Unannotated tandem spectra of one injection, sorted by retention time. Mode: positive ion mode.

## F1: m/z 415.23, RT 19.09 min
1) 132.954=1.000
2) 177.063=0.667
3) 327.199=0.505
4) 221.041=0.479
5) 371.329=0.441
6) 265.073=0.259
7) 309.057=0.210
8) 397.180=0.111
9) 283.064=0.092
10) 175.039=0.066
11) 239.175=0.065
12) 353.169=0.056
13) 195.138=0.036
14) 130.898=0.026

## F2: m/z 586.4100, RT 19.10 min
1) 569.328=1.000
2) 568.603=0.482
3) 551.176=0.178
4) 570.344=0.151
5) 273.156=0.144
6) 511.286=0.128
7) 229.142=0.097
8) 265.161=0.073
9) 309.126=0.052
10) 493.338=0.048
11) 429.290=0.046
12) 371.222=0.045
13) 411.142=0.042
14) 221.064=0.041
15) 177.163=0.038
16) 353.132=0.037
17) 467.348=0.034
18) 316.911=0.034
19) 185.006=0.033
20) 325.287=0.027
21) 550.464=0.026
22) 545.039=0.025
23) 552.314=0.024
24) 512.297=0.024

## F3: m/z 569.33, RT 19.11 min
1) 511.325=1.000
2) 229.123=0.736
3) 551.263=0.715
4) 273.159=0.584
5) 265.254=0.563
6) 429.348=0.534
7) 309.319=0.318
8) 550.636=0.241
9) 184.879=0.220
10) 353.169=0.215
11) 371.135=0.209
12) 205.137=0.199
13) 493.035=0.193
14) 372.003=0.166
15) 462.278=0.152
16) 177.002=0.145
17) 317.077=0.141
18) 221.217=0.126
19) 327.260=0.125
20) 161.089=0.119
21) 175.014=0.117
22) 467.291=0.113
23) 411.372=0.113
24) 449.115=0.111
25) 329.138=0.110
26) 405.175=0.100
27) 249.155=0.100
28) 281.149=0.097

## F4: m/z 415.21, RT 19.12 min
1) 133.009=1.000
2) 177.034=0.704
3) 327.140=0.447
4) 371.193=0.435
5) 221.076=0.405
6) 309.120=0.258
7) 265.086=0.214
8) 397.085=0.201
9) 283.185=0.080
10) 353.238=0.071
11) 285.248=0.047
12) 175.039=0.043
13) 239.094=0.039
14) 223.130=0.024
15) 327.973=0.024
16) 267.114=0.021

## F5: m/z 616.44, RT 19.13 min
1) 371.240=1.000
2) 416.219=0.280
3) 431.075=0.219
4) 415.263=0.186
5) 598.323=0.131
6) 417.273=0.052
7) 228.934=0.050
8) 599.302=0.043
9) 177.070=0.025
10) 327.284=0.025
11) 283.208=0.022
12) 372.232=0.022
13) 559.410=0.020

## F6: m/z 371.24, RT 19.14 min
1) 133.039=1.000
2) 177.047=0.944
3) 283.097=0.451
4) 327.307=0.392
5) 265.167=0.260
6) 309.194=0.156
7) 353.190=0.156
8) 221.116=0.148
9) 175.164=0.048
10) 223.121=0.034
11) 239.005=0.021

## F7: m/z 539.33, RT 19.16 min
1) 371.220=1.000
2) 301.204=0.368
3) 451.440=0.316
4) 177.047=0.301
5) 257.108=0.272
6) 495.335=0.267
7) 221.084=0.151
8) 265.158=0.108
9) 283.160=0.105
10) 327.323=0.103
11) 309.199=0.100
12) 213.118=0.059
13) 353.189=0.053
14) 363.309=0.037
15) 407.165=0.031
16) 344.787=0.030
17) 223.242=0.027
18) 161.116=0.027
19) 433.229=0.023
20) 179.073=0.023
21) 175.021=0.021

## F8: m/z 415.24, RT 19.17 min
1) 132.977=1.000
2) 177.099=0.753
3) 327.202=0.509
4) 371.265=0.402
5) 221.062=0.399
6) 265.113=0.249
7) 309.149=0.249
8) 397.052=0.140
9) 283.150=0.083
10) 353.277=0.071
11) 175.161=0.052
12) 239.156=0.052
13) 223.130=0.038
14) 131.011=0.034
15) 218.977=0.033
16) 195.056=0.024

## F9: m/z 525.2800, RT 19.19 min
1) 371.305=1.000
2) 287.118=0.437
3) 243.154=0.331
4) 176.969=0.271
5) 437.284=0.250
6) 221.183=0.207
7) 481.355=0.201
8) 198.929=0.167
9) 265.168=0.153
10) 309.182=0.098
11) 327.268=0.087
12) 283.221=0.086
13) 353.046=0.073
14) 393.294=0.068
15) 239.119=0.049
16) 349.242=0.041
17) 331.258=0.037
18) 419.093=0.028

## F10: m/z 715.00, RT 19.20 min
1) 499.761=1.000
2) 497.997=0.948
3) 445.263=0.900
4) 447.476=0.783
5) 500.441=0.745
6) 697.221=0.572
7) 698.329=0.468
8) 683.455=0.467
9) 443.382=0.424
10) 659.179=0.420
11) 446.437=0.383
12) 695.968=0.371
13) 660.165=0.326
14) 496.446=0.312
15) 501.413=0.310
16) 660.853=0.295
17) 701.734=0.282
18) 502.413=0.278
19) 700.991=0.274
20) 685.518=0.271
21) 670.134=0.266
22) 669.455=0.253
23) 702.851=0.237
24) 605.727=0.237
25) 575.706=0.223
26) 686.542=0.201
27) 658.011=0.191
28) 439.345=0.179

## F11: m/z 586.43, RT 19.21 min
1) 569.344=1.000
2) 568.720=0.261
3) 551.133=0.233
4) 570.303=0.179
5) 273.072=0.165
6) 229.138=0.120
7) 493.023=0.098
8) 511.342=0.090
9) 265.110=0.081
10) 309.197=0.050
11) 552.263=0.048
12) 353.238=0.044
13) 467.368=0.042
14) 429.357=0.040
15) 316.980=0.040
16) 221.066=0.038
17) 449.023=0.030
18) 411.090=0.028
19) 177.104=0.028
20) 184.934=0.027
21) 405.305=0.026
22) 512.344=0.023
23) 274.143=0.021

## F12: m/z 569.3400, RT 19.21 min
1) 551.114=1.000
2) 229.169=0.547
3) 511.369=0.544
4) 273.098=0.506
5) 265.103=0.414
6) 309.176=0.271
7) 177.082=0.208
8) 353.207=0.206
9) 221.054=0.203
10) 429.345=0.145
11) 411.272=0.133
12) 493.156=0.122
13) 185.069=0.109
14) 325.126=0.103
15) 360.981=0.099
16) 405.026=0.098
17) 161.133=0.096
18) 449.266=0.095
19) 467.217=0.088
20) 371.309=0.086
21) 492.545=0.076
22) 323.219=0.067
23) 367.311=0.055
24) 372.403=0.054
25) 204.951=0.048
26) 354.203=0.047
27) 330.299=0.047
28) 423.326=0.046

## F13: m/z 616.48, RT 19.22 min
1) 371.222=1.000
2) 431.112=0.225
3) 416.337=0.213
4) 598.295=0.155
5) 415.243=0.154
6) 228.821=0.069
7) 372.267=0.051
8) 599.361=0.041
9) 417.247=0.041
10) 597.572=0.030
11) 221.173=0.023
12) 327.236=0.020

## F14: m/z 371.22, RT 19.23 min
1) 133.027=1.000
2) 177.041=0.750
3) 283.229=0.375
4) 327.281=0.329
5) 221.108=0.268
6) 265.174=0.181
7) 353.272=0.105
8) 309.154=0.049
9) 175.033=0.030
10) 239.222=0.028
11) 195.069=0.021

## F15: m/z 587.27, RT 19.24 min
1) 305.300=1.000
2) 447.243=0.558
3) 349.136=0.225
4) 499.388=0.159
5) 543.338=0.151
6) 261.232=0.125
7) 235.068=0.123
8) 255.058=0.119
9) 359.255=0.102
10) 177.073=0.102
11) 331.325=0.093
12) 403.259=0.090
13) 221.161=0.079
14) 323.238=0.062
15) 209.109=0.056
16) 279.198=0.055
17) 265.064=0.044
18) 191.100=0.043
19) 393.029=0.043
20) 315.240=0.042
21) 189.139=0.041
22) 287.357=0.035
23) 165.147=0.034
24) 175.167=0.033
25) 252.977=0.033
26) 455.335=0.032
27) 309.094=0.029
28) 193.144=0.028

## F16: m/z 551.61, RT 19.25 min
1) 298.333=1.000
2) 299.343=0.227
3) 495.325=0.125
4) 535.457=0.089
5) 520.522=0.081
6) 534.454=0.046
7) 496.352=0.045
8) 533.320=0.042
9) 536.432=0.040
10) 267.292=0.032
11) 521.595=0.028
12) 519.433=0.020

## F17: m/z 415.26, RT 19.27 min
1) 132.963=1.000
2) 177.110=0.753
3) 327.191=0.580
4) 371.320=0.516
5) 221.115=0.416
6) 309.202=0.268
7) 265.197=0.248
8) 397.191=0.154
9) 283.196=0.115
10) 239.161=0.100
11) 353.191=0.072
12) 175.091=0.065
13) 223.280=0.036
14) 195.084=0.033
15) 131.087=0.031

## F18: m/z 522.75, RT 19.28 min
1) 298.351=1.000
2) 270.328=0.740
3) 505.501=0.072
4) 353.239=0.072
5) 284.339=0.058
6) 503.355=0.050
7) 244.157=0.044
8) 315.264=0.037
9) 441.120=0.035
10) 493.362=0.035
11) 268.297=0.028
12) 489.596=0.028
13) 492.432=0.027
14) 514.288=0.023
15) 425.422=0.022
16) 504.237=0.021
17) 509.308=0.021
18) 433.529=0.020

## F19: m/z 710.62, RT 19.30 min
1) 692.752=1.000
2) 498.186=0.688
3) 496.753=0.583
4) 443.417=0.548
5) 495.830=0.542
6) 329.258=0.520
7) 682.377=0.512
8) 664.486=0.509
9) 701.455=0.502
10) 687.348=0.469
11) 700.510=0.417
12) 699.438=0.384
13) 678.435=0.338
14) 661.066=0.325
15) 679.531=0.317
16) 685.685=0.273
17) 658.988=0.244
18) 690.363=0.243
19) 656.371=0.241
20) 390.840=0.232
21) 654.670=0.223
22) 607.444=0.205
23) 638.433=0.200
24) 652.024=0.189
25) 439.201=0.183
26) 570.815=0.178
27) 493.544=0.176
28) 633.326=0.174

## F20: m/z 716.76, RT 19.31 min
1) 501.831=1.000
2) 699.299=0.997
3) 704.700=0.788
4) 499.947=0.715
5) 502.932=0.710
6) 500.770=0.659
7) 685.495=0.560
8) 445.901=0.553
9) 698.513=0.548
10) 703.488=0.430
11) 662.476=0.380
12) 227.258=0.371
13) 671.549=0.368
14) 670.579=0.345
15) 707.009=0.340
16) 658.728=0.337
17) 449.351=0.331
18) 446.806=0.328
19) 448.529=0.314
20) 692.025=0.305
21) 700.411=0.293
22) 693.548=0.285
23) 503.741=0.278
24) 371.371=0.268
25) 661.414=0.266
26) 684.192=0.250
27) 445.033=0.244
28) 689.559=0.239

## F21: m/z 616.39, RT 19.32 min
1) 371.259=1.000
2) 431.181=0.228
3) 416.206=0.152
4) 415.255=0.113
5) 598.170=0.113
6) 228.838=0.066
7) 599.171=0.042
8) 417.327=0.026
9) 265.166=0.021
10) 177.081=0.020

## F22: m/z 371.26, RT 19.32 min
1) 132.956=1.000
2) 177.034=0.912
3) 283.226=0.402
4) 327.238=0.324
5) 221.088=0.183
6) 353.152=0.177
7) 265.159=0.171
8) 239.141=0.053
9) 309.186=0.052
10) 174.981=0.050
11) 179.080=0.049
12) 195.225=0.032
13) 130.963=0.026
14) 219.055=0.026

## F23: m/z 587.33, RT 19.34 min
1) 305.212=1.000
2) 447.204=0.498
3) 349.151=0.191
4) 499.355=0.155
5) 235.136=0.127
6) 359.286=0.118
7) 261.197=0.117
8) 543.445=0.115
9) 255.156=0.104
10) 176.995=0.079
11) 403.311=0.073
12) 331.325=0.068
13) 165.071=0.060
14) 220.938=0.059
15) 209.034=0.056
16) 265.214=0.054
17) 323.197=0.050
18) 189.125=0.043
19) 568.904=0.039
20) 393.101=0.039
21) 287.221=0.038
22) 279.208=0.037
23) 191.073=0.037
24) 299.179=0.037
25) 309.151=0.034
26) 175.092=0.034
27) 315.298=0.031
28) 218.906=0.031

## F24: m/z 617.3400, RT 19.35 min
1) 491.255=1.000
2) 291.279=0.253
3) 573.315=0.142
4) 335.155=0.110
5) 529.295=0.108
6) 447.336=0.094
7) 299.295=0.080
8) 403.215=0.069
9) 511.196=0.065
10) 385.137=0.055
11) 209.096=0.055
12) 177.085=0.054
13) 423.157=0.052
14) 235.166=0.050
15) 309.144=0.044
16) 221.156=0.041
17) 190.945=0.037
18) 279.230=0.037
19) 265.128=0.032
20) 297.241=0.031
21) 341.122=0.030
22) 255.085=0.028
23) 353.200=0.027
24) 556.139=0.026
25) 193.132=0.024
26) 467.432=0.022

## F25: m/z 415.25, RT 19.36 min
1) 133.052=1.000
2) 177.124=0.684
3) 327.223=0.462
4) 221.038=0.421
5) 371.267=0.376
6) 265.084=0.228
7) 309.136=0.213
8) 397.149=0.118
9) 283.207=0.098
10) 175.125=0.063
11) 223.045=0.053
12) 239.134=0.043
13) 353.001=0.023

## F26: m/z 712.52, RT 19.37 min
1) 695.310=1.000
2) 498.138=0.768
3) 496.488=0.713
4) 694.594=0.696
5) 445.291=0.639
6) 702.864=0.554
7) 441.451=0.385
8) 700.208=0.372
9) 693.526=0.362
10) 696.370=0.352
11) 439.486=0.320
12) 679.597=0.310
13) 655.871=0.304
14) 495.302=0.291
15) 442.797=0.291
16) 390.167=0.287
17) 703.890=0.263
18) 651.763=0.263
19) 652.513=0.228
20) 497.483=0.228
21) 657.569=0.223
22) 681.429=0.209
23) 457.535=0.207
24) 508.672=0.199
25) 653.806=0.197
26) 688.257=0.195
27) 309.082=0.181
28) 628.859=0.180

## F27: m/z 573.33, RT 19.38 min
1) 291.223=1.000
2) 447.275=0.515
3) 335.205=0.256
4) 529.218=0.225
5) 235.145=0.203
6) 485.247=0.159
7) 247.300=0.158
8) 177.113=0.144
9) 221.057=0.136
10) 359.286=0.133
11) 317.263=0.126
12) 255.169=0.109
13) 403.271=0.074
14) 378.858=0.074
15) 309.221=0.059
16) 193.111=0.058
17) 265.186=0.057
18) 279.201=0.057
19) 165.023=0.052
20) 175.130=0.049
21) 273.257=0.049
22) 323.224=0.047
23) 554.865=0.047
24) 315.137=0.045
25) 289.224=0.037
26) 211.037=0.036
27) 467.340=0.034
28) 292.181=0.033

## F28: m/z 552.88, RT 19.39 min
1) 227.202=1.000
2) 495.267=0.107
3) 496.288=0.098
4) 535.381=0.051
5) 536.441=0.044
6) 465.287=0.042
7) 371.308=0.042
8) 497.256=0.042
9) 359.362=0.036
10) 521.486=0.033
11) 509.333=0.033
12) 425.128=0.029
13) 282.269=0.028
14) 520.715=0.028
15) 522.441=0.023
16) 314.903=0.022
17) 327.337=0.022
18) 491.440=0.021

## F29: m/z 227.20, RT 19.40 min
1) 109.022=1.000
2) 95.034=0.724
3) 82.887=0.384
4) 81.055=0.354
5) 182.981=0.172
6) 70.989=0.155
7) 114.971=0.133
8) 85.018=0.107
9) 96.906=0.078
10) 106.932=0.042
11) 93.077=0.033
12) 69.008=0.021

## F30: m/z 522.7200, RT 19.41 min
1) 298.353=1.000
2) 270.288=0.678
3) 299.341=0.161
4) 296.338=0.041
5) 353.302=0.035
6) 315.143=0.032
7) 489.429=0.027
8) 504.401=0.026
9) 507.908=0.022
10) 491.326=0.020

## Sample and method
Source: Pelagomonas sp.
MS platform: LTQ XL
Preparation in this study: Total lipid extracts of phytoplankton cultures analysed by LC-MS on an LTQ XL in positive ion mode.
Method: LTQ XL, positive mode
Strain: CCMP1756
Medium: iron-free medium
Extract: total lipid extract
Study: Eukaryotic marine phytoplankton cultures total lipid extracts positive mode
